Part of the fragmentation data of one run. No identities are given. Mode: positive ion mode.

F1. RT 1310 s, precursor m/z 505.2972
strong (>30%): 299.160 349.144 505.299
medium (5-30%): 121.028 192.995 348.141
weak (<5%): 67.886 81.070 95.085 143.013 211.755 227.106 228.114 229.122 411.099 412.993 413.041

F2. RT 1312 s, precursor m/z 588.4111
strong (>30%): 180.137 278.114 352.150
medium (5-30%): 198.148 254.174 277.182 296.125 311.256 334.140 476.315 490.383
weak (<5%): 109.101 260.102 475.314

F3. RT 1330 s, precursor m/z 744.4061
strong (>30%): 184.073
medium (5-30%): 185.076 186.078 271.982 306.986 311.257 321.003 363.050 447.143
weak (<5%): 81.070 97.101 121.101 123.116 135.117 195.067 203.022 231.101 253.972 263.129 265.144 311.151 335.018 342.306 349.032 377.064 394.031 448.146 547.467

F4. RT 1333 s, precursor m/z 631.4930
strong (>30%): 474.311 530.374
medium (5-30%): 184.072 418.247 586.434

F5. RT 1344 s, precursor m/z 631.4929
strong (>30%): 474.311 530.374
medium (5-30%): 184.072 418.247 586.434

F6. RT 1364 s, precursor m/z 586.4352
strong (>30%): 474.311
medium (5-30%): 418.249 530.374
weak (<5%): 115.086 362.189

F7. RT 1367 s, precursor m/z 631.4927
strong (>30%): 474.312 530.374
medium (5-30%): 184.073 418.249 586.438

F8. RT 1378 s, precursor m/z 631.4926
strong (>30%): 474.311 530.373
medium (5-30%): 184.073 418.250 586.434
weak (<5%): 127.111

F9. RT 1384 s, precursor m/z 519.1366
strong (>30%): 167.055 299.060
medium (5-30%): 73.047 91.058 149.044 239.094 281.049 344.975 359.027
weak (<5%): 114.073 221.084 223.063 225.041 283.030 322.076 415.035 463.368 501.481

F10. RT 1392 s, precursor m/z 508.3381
strong (>30%): 58.066 353.304
medium (5-30%): 271.982
weak (<5%): 66.952 76.076 95.086 215.956 254.247

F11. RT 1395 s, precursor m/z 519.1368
strong (>30%): 167.055 299.060
medium (5-30%): 73.047 91.058 149.044 225.042 239.094 281.050 344.975 359.027
weak (<5%): 95.085 114.073 190.070 221.083 223.062 283.030 322.076 326.963 367.991 415.033 501.483

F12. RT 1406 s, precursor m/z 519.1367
strong (>30%): 167.055 299.060
medium (5-30%): 73.047 91.058 149.044 225.042 239.094 281.049 344.975 359.027 415.035
weak (<5%): 114.073 190.071 221.083 223.063 326.965 367.991 501.486

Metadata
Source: Pseudovibrio ascidiaceicola
MS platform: Q Exactive Plus
Preparation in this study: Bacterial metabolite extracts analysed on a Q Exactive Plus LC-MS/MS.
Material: bacterial metabolite extract
Setting: Wadden Sea isolate
Study: microbeMASST submission MPI Bremen
Keywords: Bacteria, Metabolite extract
Accession: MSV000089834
